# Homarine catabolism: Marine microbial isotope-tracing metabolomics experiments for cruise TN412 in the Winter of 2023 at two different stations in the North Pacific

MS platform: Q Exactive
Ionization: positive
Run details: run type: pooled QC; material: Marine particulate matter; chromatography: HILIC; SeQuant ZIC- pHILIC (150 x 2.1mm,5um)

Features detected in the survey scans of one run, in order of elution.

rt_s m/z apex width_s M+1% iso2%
900 99.532 7.1e4 33 - -
900 60.058 5.6e4 27 - -
900 139.979 4.7e4 19 - -
900 220.971 4.1e4 27 - -
901 481.904 3.1e5 17 - -
901 575.978 2.1e5 11 - -
901 252.965 2.0e5 18 13 23
901 765.496 1.9e5 10 56 28
901 460.984 1.9e5 11 - -
901 880.489 8.1e4 13 84 -
901 134.027 7.8e4 15 - -
901 699.908 5.1e4 18 - -
901 593.504 4.4e4 10 - -
901 384.921 4.1e4 18 - -
901 464.878 3.8e4 15 - -
901 270.975 3.7e4 19 - -
901 462.979 3.6e4 9 - -
901 105.045 3.4e4 73 - -
901 765.996 3.4e4 6 - -
901 450.896 3.4e4 21 - -
901 163.968 3.2e4 13 - -
901 354.925 3.0e4 5 - -
902 317.991 2.6e5 20 17 21
902 810.909 2.4e5 12 22 49
902 365.011 2.3e5 9 - -
902 278.962 2.3e5 23 - -
902 596.898 1.8e5 15 - -
902 116.002 1.5e5 17 - -
902 232.991 1.4e5 12 - -
902 367.959 1.4e5 16 - -
902 448.900 1.3e5 14 - -
902 195.959 1.2e5 31 - -
902 651.500 1.1e5 14 40 -
902 535.507 1.1e5 11 47 -
902 597.960 1.1e5 17 - -
902 333.969 9.4e4 20 - -
902 407.936 9.4e4 10 - -
902 293.991 8.9e4 16 - -
902 345.989 8.0e4 11 - -
902 364.014 7.0e4 10 - -
902 469.920 7.0e4 12 - -
902 250.026 6.7e4 13 - -
902 420.902 6.6e4 39 36 -
902 483.900 6.2e4 13 - -
902 690.972 5.5e4 9 - -
902 136.062 5.3e4 35 - -
902 472.879 5.0e4 20 - -
902 826.885 5.0e4 17 - -
902 827.946 4.3e4 25 - -
902 708.498 4.2e4 8 - -
902 73.533 4.1e4 15 - -
902 97.089 4.0e4 10 - -
902 651.001 3.5e4 11 - -
902 584.914 3.5e4 13 - -
903 294.975 2.8e5 24 18 21
903 711.892 1.3e5 16 - -
903 134.025 8.5e4 12 - -
903 249.021 8.5e4 13 - -
903 184.074 8.4e4 33 - -
903 712.953 7.8e4 14 - -
903 310.953 7.0e4 22 - -
903 294.938 6.5e4 14 - -
903 269.926 5.2e4 22 - -
903 598.894 4.5e4 15 - -
903 135.032 8.5e4 15 - -
903 577.974 5.3e4 9 - -
903 713.889 5.0e4 11 - -
903 882.486 3.6e4 16 - -
903 814.903 3.6e4 8 - -
904 82.538 2.7e5 198 - -
904 223.005 1.3e5 31 - -
904 94.546 1.3e5 9 - -
904 95.044 1.2e5 183 - -
905 277.966 1.7e5 20 14 -
905 650.501 1.7e5 11 - -
905 90.526 6.6e4 42 - -
905 368.906 6.3e4 21 - -
905 251.916 3.7e4 20 - -
905 678.888 3.1e4 11 - -
905 130.159 3.0e4 50 - -
906 95.050 1.4e5 9 - -
907 179.981 1.6e5 31 - -
907 494.869 1.0e5 29 - -
907 307.084 4.7e4 17 - -
907 139.988 3.5e4 32 - -
907 178.997 3.4e4 23 - -
908 470.882 1.3e5 35 - -
908 257.267 3.8e4 76 - -
908 197.992 3.5e4 31 - -
909 102.034 8.7e4 47 - -
910 177.948 1.4e5 31 - -
910 241.004 5.5e4 30 - -
910 496.867 4.6e4 32 - -
911 203.998 3.0e5 31 - -
911 236.985 1.9e5 32 - -
911 94.546 8.4e4 21 - -
911 599.956 3.0e4 16 - -
913 95.050 1.4e5 6 - -
913 161.971 1.0e5 28 - -
914 98.985 5.6e4 25 - -
914 510.847 3.5e4 35 - -
915 223.977 1.7e5 44 - -
915 180.982 3.1e4 28 - -
915 355.888 3.0e4 30 - -
915 91.543 5.9e4 14 - -
915 336.326 3.7e4 20 - -
917 77.039 5.1e4 17 - -
918 815.862 3.5e4 16 - -
918 112.051 3.2e4 27 - -
919 219.979 3.3e4 12 - -
922 700.869 4.6e4 17 - -
922 161.096 4.2e4 120 - -
922 164.128 3.8e4 36 - -
923 95.050 1.6e5 7 - -
923 585.876 5.1e4 35 - -
924 251.985 6.1e4 38 - -
924 60.058 4.1e4 5 - -
926 190.108 7.3e4 82 - -
926 312.041 4.7e4 60 - -
926 371.865 3.0e4 15 - -
927 94.547 7.5e4 21 - -
927 475.837 5.8e4 12 - -
928 309.041 2.2e5 110 8 -
928 95.050 1.3e5 6 - -
928 80.050 5.5e4 25 - -
928 96.081 5.0e4 48 - -
928 96.958 3.3e4 8 - -
929 269.035 7.8e4 105 - -
929 281.920 6.4e4 37 - -
929 322.947 5.0e4 31 - -
929 220.134 4.6e4 62 - -
929 401.870 4.5e4 19 - -
929 442.884 3.9e4 14 - -
929 297.898 3.8e4 32 - -
929 299.931 3.6e4 35 - -
932 195.025 1.3e5 13 17 -
932 262.888 4.9e4 17 - -
935 102.022 1.2e5 23 - -
935 303.902 4.2e4 27 - -
935 268.993 2.9e4 13 - -
936 258.955 5.6e4 39 - -
936 75.101 4.8e4 36 - -
936 240.957 4.4e4 31 - -
938 95.050 1.4e5 10 - -
938 217.007 3.3e4 16 - -
938 143.049 2.3e5 49 7 -
938 242.977 6.4e4 27 - -
939 224.979 2.2e5 40 - -
940 257.921 4.6e4 49 - -
940 344.916 3.2e4 30 - -
942 203.151 7.3e4 23 - -
942 199.930 3.1e4 38 - -
943 348.968 3.6e4 32 - -
944 241.943 6.4e4 38 - -
944 240.909 5.2e4 26 - -
944 226.977 3.8e4 38 - -
945 284.004 3.4e4 32 - -
946 164.921 1.6e5 4 - -
946 201.963 4.8e4 44 - -
947 282.970 7.4e4 44 - -
948 94.546 7.8e4 17 - -
949 112.062 8.6e4 14 - -
949 97.040 4.6e4 22 - -
951 77.039 4.5e4 19 - -
952 91.055 8.9e4 350 - -
952 60.058 4.7e4 4 - -
953 96.056 3.3e4 13 - -
954 112.051 4.0e4 11 - -
955 186.944 2.7e5 4 - -
955 112.087 2.2e5 4 - -
955 164.921 2.1e5 4 - -
955 142.939 2.0e5 4 - -
955 101.072 2.0e5 4 - -
955 110.072 1.8e5 4 - -
955 99.056 1.5e5 187 - -
955 97.077 1.5e5 4 - -
955 117.066 1.2e5 4 - -
955 140.082 1.2e5 4 - -
955 226.937 1.2e5 4 - -
955 223.945 1.1e5 32 - -
955 137.082 1.1e5 4 - -
955 102.067 1.1e5 6 - -
955 162.929 1.1e5 9 - -
955 64.017 1.0e5 4 - -
955 95.061 9.8e4 27 - -
955 94.546 9.6e4 15 - -
955 222.911 9.5e4 17 - -
955 126.066 8.8e4 4 - -
955 272.970 8.8e4 230 - -
955 87.092 8.3e4 14 - -
955 124.004 7.6e4 297 - -
955 128.082 7.4e4 7 - -
955 202.922 7.2e4 6 - -
955 151.098 6.5e4 5 - -
955 114.067 6.4e4 5 - -
955 136.087 6.3e4 4 - -
955 234.077 5.8e4 5 - -
955 100.040 5.3e4 7 - -
955 100.051 5.2e4 4 - -
955 116.082 5.2e4 4 - -
955 163.033 4.9e4 8 - -
955 80.980 4.7e4 15 - -
955 152.082 4.7e4 4 - -
955 69.045 4.5e4 13 - -
955 136.950 4.1e4 6 - -
955 156.077 4.1e4 4 - -
955 98.991 3.8e4 4 - -
955 149.082 3.8e4 6 - -
955 120.056 3.7e4 8 - -
955 122.970 3.7e4 6 - -
955 85.052 3.3e4 10 - -
955 115.087 3.2e4 8 - -
955 153.077 3.2e4 17 - -
956 281.936 4.2e4 31 - -
959 95.050 1.5e5 20 - -
959 212.074 9.6e4 27 - -
959 77.039 5.4e4 44 - -
960 86.061 1.0e5 19 - -
960 368.098 4.1e4 57 - -
960 259.954 3.3e4 38 - -
960 256.887 3.1e4 42 - -
962 95.050 1.5e5 4 - -
963 83.018 3.0e4 68 - -
965 83.038 5.0e4 8 - -
966 143.049 2.2e5 5 5 -
966 95.050 1.4e5 6 - -
966 140.004 1.1e5 41 - -
967 94.546 8.2e4 8 - -
968 102.034 7.6e4 55 - -
970 82.538 2.5e5 159 - -
970 140.021 5.3e4 133 - -
975 308.091 4.4e4 10 - -
976 95.050 1.5e5 8 - -
976 98.995 4.2e4 95 - -
977 142.002 3.4e4 41 - -
978 125.045 7.1e4 545 - -
979 62.061 3.0e5 10 - -
979 95.050 1.4e5 7 - -
980 94.546 8.6e4 29 - -
982 60.058 4.5e4 21 - -
983 94.547 6.7e4 4 - -
985 112.051 3.3e4 11 - -
987 62.061 2.9e5 7 - -
990 86.097 5.8e4 88 - -
991 95.050 1.6e5 10 - -
997 189.160 2.4e5 18 13 -
997 94.546 5.9e4 10 - -
1003 116.071 6.2e4 35 - -
1004 133.097 8.8e4 18 - -
1005 95.050 1.5e5 13 - -
1005 60.058 4.3e4 14 - -
1008 112.051 3.3e4 8 - -
1012 92.038 3.1e5 30 - -
1012 83.537 5.0e4 11 - -
1014 73.077 1.4e5 4 - -
1015 141.005 3.3e4 23 - -
1016 92.038 3.2e5 20 - -
1016 84.012 2.0e5 140 - -
1016 77.039 5.5e4 25 - -
1017 94.546 7.8e4 21 - -
1019 95.050 1.7e5 13 - -
1019 140.004 1.4e5 61 - -
1019 216.095 6.0e4 35 - -
1020 87.092 3.0e5 4 - -
1020 100.087 2.7e5 7 - -
1020 112.087 2.7e5 4 - -
1020 124.087 2.4e5 324 - -
1020 101.071 2.4e5 4 - -
1020 111.092 1.4e5 4 - -
1020 85.077 1.4e5 4 - -
1020 140.082 1.3e5 4 - -
1020 141.114 1.1e5 5 - -
1020 137.082 1.0e5 4 - -
1020 102.067 9.2e4 6 - -
1020 69.045 9.1e4 7 - -
1020 71.061 8.8e4 6 - -
1020 117.066 8.5e4 4 - -
1020 136.087 7.8e4 4 - -
1020 125.082 7.4e4 174 - -
1020 131.082 7.3e4 7 - -
1020 127.087 7.2e4 5 - -
1020 103.087 6.9e4 7 - -
1020 115.087 6.7e4 5 - -
1020 87.056 6.4e4 121 - -
1020 128.082 6.0e4 4 - -
1020 116.082 5.9e4 5 - -
1020 89.072 5.8e4 9 - -
1020 109.076 5.7e4 4 - -
1020 132.102 5.3e4 4 - -
1020 114.067 5.1e4 5 - -
1020 138.066 4.9e4 5 - -
1020 166.098 4.8e4 4 - -
1020 156.077 4.8e4 6 - -
1020 99.067 4.7e4 5 - -
1020 100.051 4.5e4 5 - -
1020 151.098 3.8e4 5 - -
1020 303.959 3.8e4 123 34 -
1020 165.114 3.7e4 5 - -
1020 117.103 3.4e4 4 - -
1022 95.050 1.9e5 7 - -
1024 77.039 4.1e4 10 - -
1027 180.045 1.2e5 31 - -
1027 219.990 9.3e4 156 - -
1027 98.097 5.3e4 182 - -
1027 143.011 3.7e4 25 - -
1027 199.006 3.6e4 33 - -
1028 75.056 3.1e5 12 - -
1028 157.029 6.8e4 34 - -
1029 60.058 4.3e4 14 - -
1030 94.546 8.0e4 17 - -
1032 85.077 1.5e5 5 - -
1032 253.965 5.9e4 156 - -
1032 112.051 3.3e4 27 - -
1032 149.082 3.1e4 51 - -
1033 95.050 1.6e5 15 - -
1033 136.022 6.1e4 204 - -
1033 123.007 5.5e4 123 - -
1035 92.038 2.4e5 13 - -
1036 60.058 4.0e4 4 - -
1037 313.144 3.2e4 65 - -
1038 197.009 2.3e5 208 - -
1038 165.071 9.4e4 36 - -
1038 195.975 9.1e4 189 - -
1038 221.024 5.9e4 56 - -
1038 163.033 4.1e4 23 - -
1038 245.969 3.0e4 56 - -
1039 102.034 7.3e4 26 - -
1040 122.970 3.2e4 29 - -
1041 88.076 2.5e5 43 - -
1041 81.045 4.7e4 68 - -
1044 95.050 1.4e5 6 - -
1044 261.947 3.6e4 63 - -
1045 137.984 5.3e4 20 - -
1046 94.546 8.6e4 23 - -
1047 94.547 6.6e4 13 - -
1050 75.056 2.9e5 20 - -
1051 88.076 2.5e5 7 8 -
1051 60.058 5.1e4 20 - -
1052 95.050 1.6e5 8 - -
1053 112.051 3.3e4 18 - -
1058 95.050 1.8e5 4 - -
1058 77.039 5.7e4 34 - -
1059 74.061 2.2e5 237 - -
1059 85.077 1.8e5 6 - -
1062 75.056 3.2e5 10 - -
1062 103.087 6.6e4 6 - -
1063 88.076 2.5e5 42 - -
1063 237.987 1.6e5 485 - -
1063 137.984 5.1e4 5 - -
1066 94.546 7.6e4 20 - -
1068 123.056 3.2e4 11 - -
1068 112.051 3.0e4 11 - -
1073 140.004 1.5e5 182 - -
1073 142.004 3.2e4 16 - -
1074 95.050 2.0e5 7 10 -
1075 137.984 6.4e4 18 - -
1076 200.043 3.4e4 74 - -
1077 204.942 3.7e4 102 - -
1078 279.159 3.4e4 113 - -
1080 92.038 2.5e5 77 9 -
1080 84.012 2.1e5 108 - -
1081 60.045 1.8e5 299 - -
1082 95.050 1.9e5 7 - -
1085 96.089 1.0e5 116 - -
1085 137.984 5.0e4 31 - -
1085 60.058 3.4e4 45 - -
1087 77.039 5.3e4 14 - -
1088 75.056 3.0e5 24 - -
1088 178.986 3.0e4 20 - -
1089 94.546 6.9e4 22 - -
1091 104.071 3.2e5 20 - -
1091 95.050 1.9e5 8 - -
1094 95.050 2.1e5 10 - -
1096 113.110 4.7e4 65 - -
1096 77.039 4.5e4 6 - -
1096 345.916 3.7e4 48 - -
1098 123.009 3.8e4 5 - -
1099 98.072 2.6e5 44 - -
1100 88.076 2.6e5 67 - -
1101 302.925 4.3e4 143 - -
1102 238.988 6.8e4 302 - -
1102 179.997 5.5e4 502 - -
1102 141.005 3.4e4 80 - -
1103 123.056 3.1e4 9 - -
1106 170.069 4.6e4 11 - -
1107 112.051 3.2e4 9 - -
1108 94.546 6.3e4 17 - -
1108 142.002 3.1e4 62 - -
1112 120.973 1.7e5 395 - -
1113 95.050 2.1e5 15 - -
1114 282.030 5.2e4 41 - -
1114 130.087 8.4e4 21 - -
1115 147.113 1.1e5 21 - -
1115 216.006 5.0e4 32 - -
1118 84.081 3.6e4 27 - -
1118 339.265 3.2e4 14 - -
1119 75.056 3.2e5 28 - -
1120 94.546 7.0e4 18 - -
1121 123.056 3.0e4 8 - -
1125 226.022 4.5e4 15 - -
